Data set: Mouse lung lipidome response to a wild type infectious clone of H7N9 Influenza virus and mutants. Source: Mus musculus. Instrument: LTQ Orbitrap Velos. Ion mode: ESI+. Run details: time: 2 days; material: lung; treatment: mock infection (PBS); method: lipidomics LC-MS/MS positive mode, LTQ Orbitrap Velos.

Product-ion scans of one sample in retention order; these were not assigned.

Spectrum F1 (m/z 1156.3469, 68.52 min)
Ion m/z: 355.0316 429.1495 988.8785 1061.0137 1090.9625 1110.7474 1112.0669 1120.8091 1138.2810 1139.1501
Relative intensity: 760 871 319 188 331 313 226 412 999 466

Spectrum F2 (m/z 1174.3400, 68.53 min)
Ion m/z: 343.1124 344.2110 355.1053 357.1896 809.9261 921.8857 993.0200 1111.0333 1156.0084 1157.3114
Relative intensity: 696 505 809 554 497 999 664 500 571 813

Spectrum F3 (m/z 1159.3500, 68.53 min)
Ion m/z: 281.1983 355.1378 429.2215 781.9812 827.0131 1074.1984 1096.1605 1124.8092 1141.0977 1141.9532
Relative intensity: 562 515 463 758 469 458 754 788 688 999

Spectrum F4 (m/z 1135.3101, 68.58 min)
Ion m/z: 149.0449 221.0850 223.0811 225.0436 227.0385 239.0946 356.0727 357.0678 358.0685 361.0282
Relative intensity: 999 873 674 525 440 477 489 922 605 816

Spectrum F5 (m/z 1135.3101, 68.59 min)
Ion m/z: 356.0634 357.0558 358.0460 359.0713 430.1104 431.1040 432.1088 433.0575 434.1627 1135.3091
Relative intensity: 141 281 201 122 123 275 239 213 122 999

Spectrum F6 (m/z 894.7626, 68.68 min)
Ion m/z: 547.5541 549.5793 573.5746 575.5659 597.5622 599.5563 621.5470 623.5725 859.8062 877.7941
Relative intensity: 168 328 705 939 149 149 339 156 81 999

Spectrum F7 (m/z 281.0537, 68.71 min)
Ion m/z: 123.0260 179.1017 207.1958 221.1496 223.1254 235.1445 239.1589 245.2259 263.1622 264.1850
Relative intensity: 72 58 60 90 104 154 63 213 999 79

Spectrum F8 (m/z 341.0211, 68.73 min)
Ion m/z: 91.0577 324.9875 341.0184
Relative intensity: 37 999 688

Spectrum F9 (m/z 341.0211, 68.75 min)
Ion m/z: 209.1422 281.1987 285.2462 295.2834 299.2427 322.2312 323.2178 324.2669 324.9665 325.9812
Relative intensity: 63 203 80 98 111 310 389 92 999 97

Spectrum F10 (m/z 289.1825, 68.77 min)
Ion m/z: 106.1471 107.1343 227.1671 228.2508 229.0299 230.0555 231.0759 247.1270 271.1622 272.1505
Relative intensity: 297 204 93 143 288 112 88 93 999 244

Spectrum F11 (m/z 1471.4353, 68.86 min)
Ion m/z: 599.6035 872.5896 873.5039 1126.4860 1200.5746 1201.2235 1397.2321 1398.4662 1412.5842 1423.4532
Relative intensity: 225 183 536 256 105 129 350 265 361 999

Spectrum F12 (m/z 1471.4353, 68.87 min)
Ion m/z: 463.2058 795.9427 849.4618 872.4611 1000.0886 1199.3376 1272.1904 1413.1615 1422.5553 1453.4672
Relative intensity: 99 78 100 90 78 290 90 103 999 270

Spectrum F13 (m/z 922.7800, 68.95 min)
Ion m/z: 575.5774 576.5817 577.5687 622.5924 623.5247 625.5685 649.5494 651.6304 887.8187 905.8156
Relative intensity: 313 789 703 67 102 120 78 89 69 999

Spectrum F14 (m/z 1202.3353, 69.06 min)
Ion m/z: 149.0451 221.0847 225.0432 239.0952 281.0516 285.0099 299.0623 341.0187 355.0705 359.0294
Relative intensity: 901 999 788 490 657 441 896 468 799 701

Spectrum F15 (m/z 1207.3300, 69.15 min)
Ion m/z: 281.1102 355.1677 357.2083 429.2552 430.1714 431.1220 432.1874 505.2058 506.2415 1190.3761
Relative intensity: 566 549 712 602 551 999 749 708 525 742

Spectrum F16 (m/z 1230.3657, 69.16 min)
Ion m/z: 284.9397 752.6901 767.6881 885.1072 1021.1306 1034.9169 1065.7943 1186.1487 1203.1658 1213.3330
Relative intensity: 218 508 439 214 436 802 729 632 387 999

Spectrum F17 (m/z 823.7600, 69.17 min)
Ion m/z: 523.5200 524.5237 548.5454 549.5490 550.5510 551.5416 552.5459 577.5646 578.5631 806.7693
Relative intensity: 277 212 221 619 955 999 747 263 247 297

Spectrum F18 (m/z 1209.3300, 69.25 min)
Ion m/z: 343.0605 357.1289 358.0846 429.1903 431.2340 432.0892 433.0804 507.1999 1192.3788 1209.3252
Relative intensity: 106 93 82 77 103 94 96 96 88 999

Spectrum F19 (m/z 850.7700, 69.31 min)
Ion m/z: 549.5234 550.4994 551.5201 569.5076 576.5392 577.5627 578.5652 579.5585 597.5335 833.8712
Relative intensity: 364 450 420 344 420 893 999 638 855 813

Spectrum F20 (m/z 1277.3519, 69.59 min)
Ion m/z: 281.0268 341.0002 355.0465 356.1355 357.0930 429.1695 430.1362 431.1107 503.1504 504.1657
Relative intensity: 457 309 999 665 367 917 440 316 477 402

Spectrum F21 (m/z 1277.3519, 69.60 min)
Ion m/z: 266.9457 280.9695 281.9694 340.9348 355.0319 355.9982 429.0594 430.0384 503.0612 504.0564
Relative intensity: 171 406 145 443 999 432 926 458 540 344

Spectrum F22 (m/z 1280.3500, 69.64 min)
Ion m/z: 281.0760 341.0521 354.9798 356.1563 357.1221 429.0573 430.0982 431.0936 504.2592 505.1323
Relative intensity: 459 445 999 686 596 686 574 751 437 579

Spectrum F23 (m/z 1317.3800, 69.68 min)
Ion m/z: 557.5825 589.7096 776.8026 804.8918 1119.4995 1229.3209 1236.7454 1273.5887 1275.6598 1299.3103
Relative intensity: 384 275 152 635 275 644 248 413 537 999

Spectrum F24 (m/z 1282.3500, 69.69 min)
Ion m/z: 282.1503 283.0536 343.2230 355.1428 356.0930 357.1473 358.0816 430.1292 431.0436 504.1989
Relative intensity: 434 434 504 702 630 999 620 571 705 430

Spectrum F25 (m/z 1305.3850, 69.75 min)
Ion m/z: 354.9542 401.9290 512.5519 1085.2361 1121.3330 1160.4154 1252.2523 1260.3562 1287.3204 1288.1814
Relative intensity: 443 362 374 472 268 570 233 999 621 826

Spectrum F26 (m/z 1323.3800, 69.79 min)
Ion m/z: 371.1896 700.5579 756.7664 1008.7190 1012.9385 1066.2386 1224.3101 1263.5229 1268.1250 1305.5750
Relative intensity: 562 442 603 583 536 667 504 565 648 999

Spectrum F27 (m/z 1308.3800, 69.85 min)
Ion m/z: 429.1545 619.2577 1010.0317 1079.3188 1136.6556 1231.4237 1248.3296 1250.1088 1270.2507 1290.3799
Relative intensity: 707 373 574 440 414 404 999 568 403 860

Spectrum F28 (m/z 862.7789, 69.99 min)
Ion m/z: 563.5496 564.5637 565.5773 566.5485 576.5494 577.5773 578.5428 589.6827 590.5548 846.8383
Relative intensity: 320 480 407 375 296 334 446 428 564 999

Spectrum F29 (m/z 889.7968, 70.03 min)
Ion m/z: 588.5551 589.5272 590.5424 591.5682 592.5463 602.5321 603.5447 604.6384 854.9468 872.8003
Relative intensity: 150 320 400 274 173 232 252 213 133 999

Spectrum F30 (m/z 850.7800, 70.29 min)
Ion m/z: 550.5350 551.5388 552.5489 553.5270 575.5731 576.5433 577.5421 578.5455 579.5415 833.7668
Relative intensity: 296 436 291 283 209 791 999 296 335 212

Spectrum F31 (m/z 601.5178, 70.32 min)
Ion m/z: 245.1876 263.2172 265.2100 319.2330 337.2616 339.2751 509.4885 527.4753 545.4849 601.5245
Relative intensity: 186 472 500 710 162 323 142 399 478 999

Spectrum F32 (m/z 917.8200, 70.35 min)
Ion m/z: 601.6703 602.5698 604.6230 617.6367 618.6012 619.5780 620.7133 882.7917 900.0536 900.9142
Relative intensity: 230 329 272 439 999 146 192 437 173 922

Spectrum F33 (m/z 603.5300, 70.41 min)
Ion m/z: 247.2332 263.2402 265.2534 319.2797 320.2655 321.2824 339.2984 528.5336 529.5544 546.5527
Relative intensity: 248 166 999 233 204 249 279 148 233 156

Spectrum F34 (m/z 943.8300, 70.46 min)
Ion m/z: 601.6799 602.6086 603.5844 604.6450 661.5918 686.8126 907.7938 909.0958 925.8203 926.9009
Relative intensity: 202 288 220 201 294 170 186 170 999 224

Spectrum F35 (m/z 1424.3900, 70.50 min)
Ion m/z: 324.8922 326.9354 340.9996 355.0350 415.0746 429.1116 503.1550 831.6143 1388.6440 1394.7200
Relative intensity: 308 113 177 807 114 999 376 82 92 121

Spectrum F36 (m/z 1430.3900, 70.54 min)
Ion m/z: 342.0571 356.3752 357.2037 358.1285 430.0427 431.0375 503.1465 1192.3147 1255.5170 1275.2179
Relative intensity: 568 639 240 623 735 999 328 712 337 299

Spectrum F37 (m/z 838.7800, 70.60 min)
Ion m/z: 538.5385 539.5593 551.5718 552.5825 553.5509 563.5828 564.5920 565.5546 578.5610 579.5701
Relative intensity: 370 333 207 247 241 308 988 999 381 425

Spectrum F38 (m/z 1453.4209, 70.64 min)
Ion m/z: 603.6489 1202.7656 1394.5845 1418.6268 1436.2765
Relative intensity: 96 352 540 999 738

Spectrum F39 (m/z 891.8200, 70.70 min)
Ion m/z: 590.6085 591.5784 592.5637 593.5951 594.5891 603.5836 604.5822 605.5677 606.5737 874.8252
Relative intensity: 561 999 899 302 236 325 458 461 398 940

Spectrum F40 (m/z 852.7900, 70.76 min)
Ion m/z: 550.6301 551.6307 552.6210 553.5889 577.7325 578.6542 579.5150 580.4589 607.6119 835.8105
Relative intensity: 30 142 354 320 279 946 999 39 18 109

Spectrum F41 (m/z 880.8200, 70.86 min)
Ion m/z: 578.5811 579.5749 580.5734 581.5680 599.5226 605.5931 606.5902 607.5844 625.5322 863.8564
Relative intensity: 335 840 999 559 300 378 527 447 197 331

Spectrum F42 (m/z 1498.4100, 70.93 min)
Ion m/z: 325.1944 341.0530 355.0905 369.0874 415.0073 429.0389 429.6957 503.1816 965.7737 1243.3351
Relative intensity: 180 317 431 104 44 999 51 429 58 45

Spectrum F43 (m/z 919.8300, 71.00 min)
Ion m/z: 578.6472 602.6937 603.6927 604.5499 619.6641 620.5928 874.7922 884.8759 901.9341 902.9309
Relative intensity: 152 104 152 458 582 999 102 224 173 336

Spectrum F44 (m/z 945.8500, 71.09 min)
Ion m/z: 577.6279 578.5670 603.0364 603.6775 604.5757 618.5465 689.7596 927.9048 928.9668 945.8457
Relative intensity: 121 141 79 151 127 144 139 248 139 999

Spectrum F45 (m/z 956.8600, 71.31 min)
Ion m/z: 605.5863 629.6757 655.6044 656.5957 657.5901 682.7068 683.7043 921.8721 939.1440 939.8827
Relative intensity: 46 43 66 134 160 42 54 73 49 999

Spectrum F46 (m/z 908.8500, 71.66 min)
Ion m/z: 604.6230 605.6155 606.6057 607.6206 608.6187 609.6188 625.5753 627.6002 635.6644 891.8503
Relative intensity: 132 476 837 999 998 621 287 424 73 273

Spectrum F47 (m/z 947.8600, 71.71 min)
Ion m/z: 579.5914 603.6608 604.6610 605.6893 606.6547 620.7296 632.6487 648.5883 913.0745 929.8372
Relative intensity: 449 426 999 537 726 457 625 767 676 719

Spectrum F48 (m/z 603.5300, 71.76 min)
Ion m/z: 135.0693 149.0975 247.2566 263.2436 265.2280 265.8672 319.2784 321.2912 339.2848 529.5543
Relative intensity: 90 73 276 46 999 59 71 207 292 193

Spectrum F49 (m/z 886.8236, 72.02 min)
Ion m/z: 537.5375 563.5642 565.5721 601.5436 603.5673 613.6140 629.6676 868.9440 869.8766 886.8262
Relative intensity: 330 250 110 147 192 174 155 250 999 302

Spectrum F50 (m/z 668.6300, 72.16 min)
Ion m/z: 311.2326 369.3253 370.3496 371.3158 372.2176 605.5957 622.5729 623.4504 650.5661 651.6077
Relative intensity: 51 334 999 693 33 32 30 53 212 176

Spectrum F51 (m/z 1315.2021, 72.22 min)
Ion m/z: 480.6727 666.5256 1003.0829 1060.3127 1252.4268 1255.9783 1269.2201 1271.5000 1279.0009 1297.3696
Relative intensity: 193 193 209 206 229 277 269 342 201 999

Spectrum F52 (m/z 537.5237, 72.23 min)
Ion m/z: 169.1346 225.1240 263.2378 281.2050 282.0099 297.3063 504.1170 520.0265 521.1719 537.5187
Relative intensity: 62 121 78 373 121 98 312 999 94 144

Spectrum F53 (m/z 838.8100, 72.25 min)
Ion m/z: 537.7120 538.5346 539.6458 551.5032 564.5889 565.5745 779.6417 791.7034 820.7672 821.7825
Relative intensity: 414 300 326 370 325 999 491 296 351 615

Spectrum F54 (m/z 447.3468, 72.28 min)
Ion m/z: 99.1139 141.0827 149.0247 289.1452 289.7947 307.1588 429.5125 431.0777
Relative intensity: 161 730 57 999 39 328 11 18

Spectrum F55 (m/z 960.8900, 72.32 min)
Ion m/z: 604.5953 605.6058 632.6177 633.6086 659.6129 660.6461 661.6500 686.6740 687.6346 943.9006
Relative intensity: 284 249 261 291 250 606 771 147 230 999

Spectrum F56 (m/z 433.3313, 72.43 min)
Ion m/z: 85.0932 127.0360 141.0530 148.9193 275.0677 289.0393 293.1266 307.1516 320.9031 322.8979
Relative intensity: 294 572 657 154 999 938 288 254 251 186

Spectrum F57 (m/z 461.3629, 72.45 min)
Ion m/z: 85.1082 99.0583 141.0358 149.0307 155.0856 289.0794 303.0818 307.1790 321.2531 443.3577
Relative intensity: 286 284 647 98 575 999 886 359 278 227

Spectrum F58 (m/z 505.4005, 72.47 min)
Ion m/z: 283.1362 417.1010 445.2761 447.3272 459.5416 460.3373 469.4169 486.5804 487.4190 488.3388
Relative intensity: 198 171 162 176 156 227 157 163 999 347

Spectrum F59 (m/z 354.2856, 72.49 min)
Ion m/z: 103.0441 119.0367 175.0565 309.2383 335.3893 336.4113 337.2097
Relative intensity: 999 11 664 10 10 71 314

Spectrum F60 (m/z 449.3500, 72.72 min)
Ion m/z: 85.1012 99.0500 141.0680 142.0287 289.0529 290.1182 291.1237 308.1562 309.1807 431.3658
Relative intensity: 230 190 792 597 374 999 906 320 353 592

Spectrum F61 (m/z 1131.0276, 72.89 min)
Ion m/z: 355.0326 551.5696 575.4230 577.5987 601.5168 603.6420 831.7609 857.8107 1113.3336 1114.3169
Relative intensity: 125 145 221 636 190 347 641 999 214 152

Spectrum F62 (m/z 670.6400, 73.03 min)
Ion m/z: 370.3614 429.1836 571.3226 607.3057 610.5400 625.6348 634.7518 635.6423 652.7066 653.5896
Relative intensity: 104 101 98 203 118 110 118 98 999 472

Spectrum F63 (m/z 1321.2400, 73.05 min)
Ion m/z: 1205.3350 1247.3832 1248.3058 1261.4120 1262.4723 1285.4849 1292.0348 1302.4740 1303.4332 1304.4630
Relative intensity: 193 160 207 341 132 454 265 167 999 274

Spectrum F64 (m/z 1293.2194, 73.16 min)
Ion m/z: 522.1370 1039.9768 1041.9791 1177.2393 1205.2451 1233.3521 1249.0505 1251.5500 1257.2614 1275.5388
Relative intensity: 101 212 261 112 96 307 218 172 249 999

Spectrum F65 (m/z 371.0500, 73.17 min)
Ion m/z: 116.9683 135.1171 147.1170 161.1327 162.1359 195.0361 260.2458 268.9504 310.9971 329.0079
Relative intensity: 225 37 48 40 38 999 35 89 75 52

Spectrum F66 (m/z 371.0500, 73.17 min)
Ion m/z: 135.1118 195.0108 234.1756 244.2250 258.2555 259.1951 288.2858 329.0257 353.1384 355.0768
Relative intensity: 237 232 273 480 240 507 283 999 298 344

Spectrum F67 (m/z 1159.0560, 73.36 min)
Ion m/z: 575.6463 577.6560 601.6276 603.5721 605.6083 857.7794 859.8876 885.8607 1141.1375 1142.0819
Relative intensity: 152 697 250 689 444 642 999 770 302 194

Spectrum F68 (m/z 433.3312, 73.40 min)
Ion m/z: 85.0743 127.0495 141.0322 148.9527 275.0777 289.0721 293.1299 307.1398 320.8883 322.8877
Relative intensity: 312 566 652 183 999 961 272 229 260 217

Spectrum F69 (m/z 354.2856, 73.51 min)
Ion m/z: 103.0756 175.0353 336.3791 337.2427
Relative intensity: 999 722 71 330

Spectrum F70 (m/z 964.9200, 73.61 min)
Ion m/z: 577.5676 578.5992 579.5660 662.7156 663.7308 664.7244 665.7208 690.7224 691.7224 947.9208
Relative intensity: 310 893 692 316 381 600 838 844 999 441

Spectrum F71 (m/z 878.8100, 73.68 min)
Ion m/z: 576.6107 577.6012 578.6057 579.5900 580.3978 603.5934 604.6265 605.6272 860.8171 861.8630
Relative intensity: 55 918 507 935 64 80 244 999 52 225

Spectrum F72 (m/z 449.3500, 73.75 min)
Ion m/z: 85.0772 99.0923 141.0078 142.0396 289.1327 290.1223 291.1067 308.1559 309.1455 431.3576
Relative intensity: 281 205 759 602 455 932 999 336 383 683

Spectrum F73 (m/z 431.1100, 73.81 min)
Ion m/z: 98.9844 100.1121 149.0447 208.9531 210.9502 318.9226 320.9196 343.0160 359.0303 361.0266
Relative intensity: 999 21 21 405 187 38 72 66 20 113

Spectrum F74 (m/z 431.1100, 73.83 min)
Ion m/z: 208.9959 210.9515 237.0765 318.9274 320.9091 321.8272 343.0165 371.2191 412.3509 413.2778
Relative intensity: 100 47 999 389 788 51 242 62 60 257

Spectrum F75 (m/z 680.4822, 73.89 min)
Ion m/z: 568.4717 605.1708 606.4052 620.4948 622.6115 624.4355 645.7122 661.8909 662.5375 663.5567
Relative intensity: 56 59 46 74 47 341 77 107 999 291

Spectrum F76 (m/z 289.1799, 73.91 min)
Ion m/z: 106.1337 107.0667 177.0562 228.1600 228.9996 230.0557 243.2524 247.1534 271.1442 272.1855
Relative intensity: 430 154 86 142 498 98 134 138 999 202

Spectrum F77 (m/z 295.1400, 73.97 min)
Ion m/z: 123.0270 149.1071 235.0807 237.1245 249.1395 253.2318 259.2491 267.2387 277.2022 278.2601
Relative intensity: 87 71 152 400 84 81 148 70 999 68

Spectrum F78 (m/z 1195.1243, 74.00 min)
Ion m/z: 353.3700 463.5472 545.6671 613.6560 681.7897 1022.2561 1096.0916 1176.4064 1177.3629 1178.2235
Relative intensity: 43 58 44 42 44 64 66 109 181 999

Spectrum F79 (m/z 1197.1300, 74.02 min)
Ion m/z: 485.3980 687.8133 887.0575 1024.1208 1135.9894 1161.2236 1178.5001 1179.2190 1180.1503 1197.1475
Relative intensity: 46 53 48 80 69 62 163 399 999 561

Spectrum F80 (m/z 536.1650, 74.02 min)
Ion m/z: 100.1124 149.0451 167.0556 221.0847 281.0517 299.0623 341.0185 344.9769 359.0291 415.0374
Relative intensity: 129 625 133 111 769 999 96 287 154 342

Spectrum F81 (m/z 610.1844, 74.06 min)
Ion m/z: 149.0452 221.0848 239.0954 266.9992 281.0516 285.0103 299.0626 355.0706 400.9858 418.9969
Relative intensity: 459 515 247 166 337 999 421 979 280 151

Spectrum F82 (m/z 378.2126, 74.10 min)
Ion m/z: 97.0132 99.1134 123.1352 248.1593 315.3075 318.3054 343.2343 359.3589 360.3093 361.2312
Relative intensity: 173 146 156 109 120 123 209 152 999 538

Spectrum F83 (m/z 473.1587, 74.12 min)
Ion m/z: 100.1124 103.0754 116.9681 134.9789 195.0360 198.9716 237.0831 361.1575 417.2175
Relative intensity: 23 41 189 20 999 10 378 31 66

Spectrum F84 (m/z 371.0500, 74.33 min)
Ion m/z: 128.9936 147.0295 194.9684 241.1072 259.1326 311.0575 328.9835 352.2629 353.2047 355.1181
Relative intensity: 115 108 190 98 408 117 999 90 317 356

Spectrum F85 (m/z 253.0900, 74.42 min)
Ion m/z: 100.1124 108.9268 116.9683 126.9374 132.9632 150.9738 168.9843 211.0311 217.1587 235.1674
Relative intensity: 81 515 43 115 175 41 999 156 35 38

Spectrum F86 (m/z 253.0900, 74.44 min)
Ion m/z: 123.0807 151.0498 169.0334 193.0560 195.1356 207.1736 210.9970 217.2066 235.1104 236.1398
Relative intensity: 52 53 96 147 137 78 999 124 630 56

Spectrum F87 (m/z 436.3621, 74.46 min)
Ion m/z: 100.0713 306.1692 323.0573 337.3087 376.2358 391.2354 392.4085 417.4860 418.3404 419.3063
Relative intensity: 496 24 29 34 33 999 29 49 261 70

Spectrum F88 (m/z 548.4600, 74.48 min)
Ion m/z: 305.0986 448.4342 449.4249 475.4690 490.5309 512.4946 513.4567 529.6134 530.5088 531.4261
Relative intensity: 102 122 210 156 122 104 99 114 999 360

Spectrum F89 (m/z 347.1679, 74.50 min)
Ion m/z: 109.1483 123.0715 237.1033 287.1328 289.2708 301.3372 305.1724 311.1555 329.3013 330.2866
Relative intensity: 62 111 141 139 93 103 179 72 999 245

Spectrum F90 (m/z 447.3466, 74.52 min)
Ion m/z: 99.0933 141.0832 148.9688 167.0046 289.0466 307.1575 431.1396
Relative intensity: 143 679 48 14 999 310 17

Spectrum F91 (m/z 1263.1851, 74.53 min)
Ion m/z: 355.3369 545.7235 551.7590 599.5726 681.7767 749.9285 953.9287 1244.6697 1245.5854 1246.2834
Relative intensity: 66 94 59 49 65 50 60 51 150 999

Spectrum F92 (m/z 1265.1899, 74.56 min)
Ion m/z: 682.7538 818.8724 1092.0450 1148.8961 1166.2710 1205.3761 1219.4263 1246.4137 1247.6764 1248.3193
Relative intensity: 44 41 45 40 72 80 38 87 350 999

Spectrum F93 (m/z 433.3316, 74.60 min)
Ion m/z: 85.0871 127.0374 141.0294 275.0302 289.0808 293.1548 307.1336 320.8738 322.8665 415.3167
Relative intensity: 302 560 637 999 957 253 282 308 286 201

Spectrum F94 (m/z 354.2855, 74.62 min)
Ion m/z: 100.1233 103.0777 175.1009 335.3107 337.2632
Relative intensity: 11 999 699 12 287

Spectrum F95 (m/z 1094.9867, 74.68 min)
Ion m/z: 897.6831 1034.1456 1035.0065 1039.1046 1049.2213 1051.1199 1053.4224 1058.5353 1076.9160 1078.0565
Relative intensity: 62 60 81 98 132 67 65 56 999 378

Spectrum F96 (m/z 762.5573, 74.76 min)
Ion m/z: 100.1125 125.0005 184.0737 185.0773 495.2670 551.3292 607.3931 663.4542
Relative intensity: 999 10 421 12 73 140 100 22

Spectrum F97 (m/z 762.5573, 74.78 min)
Ion m/z: 184.0438 283.0543 505.2328 607.4115 663.4907 664.5970 726.7197 727.6974 744.5817 745.8069
Relative intensity: 96 25 26 89 999 29 29 29 134 122

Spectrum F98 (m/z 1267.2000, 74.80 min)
Ion m/z: 776.7494 1015.0676 1118.0842 1141.3040 1204.4836 1207.1321 1222.3688 1231.5363 1249.2430 1250.3789
Relative intensity: 157 166 120 120 123 328 159 288 999 325

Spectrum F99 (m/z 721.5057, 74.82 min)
Ion m/z: 184.0191 591.4482 647.5369 661.5022 676.7859 686.7576 702.7643 703.7271 704.7454 712.3738
Relative intensity: 101 103 183 545 108 99 340 999 331 110

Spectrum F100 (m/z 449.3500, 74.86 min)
Ion m/z: 85.0806 99.0960 141.0626 142.1032 289.0586 290.1130 291.1443 308.1989 309.1859 431.3988
Relative intensity: 250 245 727 603 352 984 999 326 346 696

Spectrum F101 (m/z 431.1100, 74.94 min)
Ion m/z: 98.9845 100.1123 149.0450 208.9534 210.9505 316.9262 318.9224 320.9201 343.0162 361.0272
Relative intensity: 999 31 18 385 191 24 33 77 53 89

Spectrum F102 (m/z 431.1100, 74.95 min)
Ion m/z: 208.9422 237.0459 318.9257 320.9405 342.0890 342.9931 371.0721 412.4726 413.2757 414.2885
Relative intensity: 117 692 507 999 57 244 67 88 259 66

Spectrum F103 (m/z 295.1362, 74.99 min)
Ion m/z: 123.0102 137.0951 177.0225 220.9979 235.1166 237.0708 253.2021 259.2808 277.1745 278.2517
Relative intensity: 97 75 81 72 104 423 65 77 999 100

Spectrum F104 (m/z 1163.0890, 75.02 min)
Ion m/z: 861.8507 862.9669 889.8632 890.9603 918.0109 1103.0260 1128.8501 1144.2397 1145.2772 1146.2310
Relative intensity: 999 30 832 13 45 22 12 31 81 50

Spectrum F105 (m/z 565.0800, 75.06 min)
Ion m/z: 309.3479 371.0081 505.5119 507.5061 519.5107 520.4473 546.4801 547.4670 548.4080 549.2081
Relative intensity: 117 999 125 171 98 80 521 899 185 104

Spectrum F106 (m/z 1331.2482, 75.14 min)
Ion m/z: 341.3208 597.8187 600.7329 819.7938 1159.1877 1272.4037 1274.5770 1313.6266 1314.5414 1315.3274
Relative intensity: 91 65 67 74 127 112 87 73 419 999

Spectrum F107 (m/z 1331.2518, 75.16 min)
Ion m/z: 613.6174 749.7542 960.1476 972.1339 1158.1561 1232.3237 1271.0646 1312.5281 1313.6212 1314.3510
Relative intensity: 69 78 131 83 70 89 79 123 149 999

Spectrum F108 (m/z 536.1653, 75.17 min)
Ion m/z: 100.1124 149.0452 167.0557 221.0848 223.0638 281.0518 299.0625 344.9771 359.0296 415.0375
Relative intensity: 133 632 124 124 98 767 999 287 145 320

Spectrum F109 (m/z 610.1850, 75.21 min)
Ion m/z: 149.0450 221.0844 239.0951 281.0516 285.0099 299.0621 344.9770 355.0701 400.9850 418.9950
Relative intensity: 420 497 242 296 999 423 151 702 272 148

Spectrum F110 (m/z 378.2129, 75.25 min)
Ion m/z: 97.0388 99.0999 113.1290 115.0692 123.0827 318.2766 343.2453 359.3858 360.2560 361.2195
Relative intensity: 225 180 182 136 162 235 176 139 999 670

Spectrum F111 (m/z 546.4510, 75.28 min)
Ion m/z: 255.1995 351.3106 429.2544 447.3256 448.3805 486.4446 488.4023 511.3050 528.3559 529.4360
Relative intensity: 14 11 11 999 29 28 12 22 99 191

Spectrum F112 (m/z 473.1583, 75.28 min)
Ion m/z: 100.1122 103.0756 104.0792 116.9682 134.9786 195.0361 237.0832 361.1569 388.2575 417.2201
Relative intensity: 27 28 13 187 28 999 373 29 11 62

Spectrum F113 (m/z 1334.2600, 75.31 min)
Ion m/z: 603.6912 1056.1769 1110.4438 1125.1682 1256.2761 1274.3765 1298.4188 1315.7272 1316.5173 1317.4897
Relative intensity: 73 74 91 74 78 187 72 244 454 999

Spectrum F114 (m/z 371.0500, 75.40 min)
Ion m/z: 106.0866 116.9683 159.0150 192.8978 195.0362 268.9502 310.9974 329.0080 353.0442 371.0552
Relative intensity: 21 143 27 23 999 89 101 112 45 52

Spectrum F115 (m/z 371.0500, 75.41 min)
Ion m/z: 128.9951 146.9644 195.1194 241.0811 259.1257 311.0116 328.9572 352.3534 353.2602 355.0801
Relative intensity: 199 167 209 237 777 141 999 129 394 562

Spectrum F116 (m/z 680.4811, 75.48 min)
Ion m/z: 606.5037 617.6239 620.3406 623.4902 624.4605 635.6354 644.7539 645.6513 662.4897 663.6023
Relative intensity: 38 52 47 43 223 38 41 50 999 175

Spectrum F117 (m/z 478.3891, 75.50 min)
Ion m/z: 379.3777 415.3491 418.4206 420.3730 433.3286 434.3841 442.4035 443.3516 460.4129 461.4076
Relative intensity: 21 25 23 23 999 20 26 20 238 74

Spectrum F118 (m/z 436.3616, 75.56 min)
Ion m/z: 100.0763 324.0742 324.9261 337.1882 376.2574 391.2532 401.2815 417.4797 418.3456 419.3427
Relative intensity: 651 28 30 32 38 999 32 39 191 76
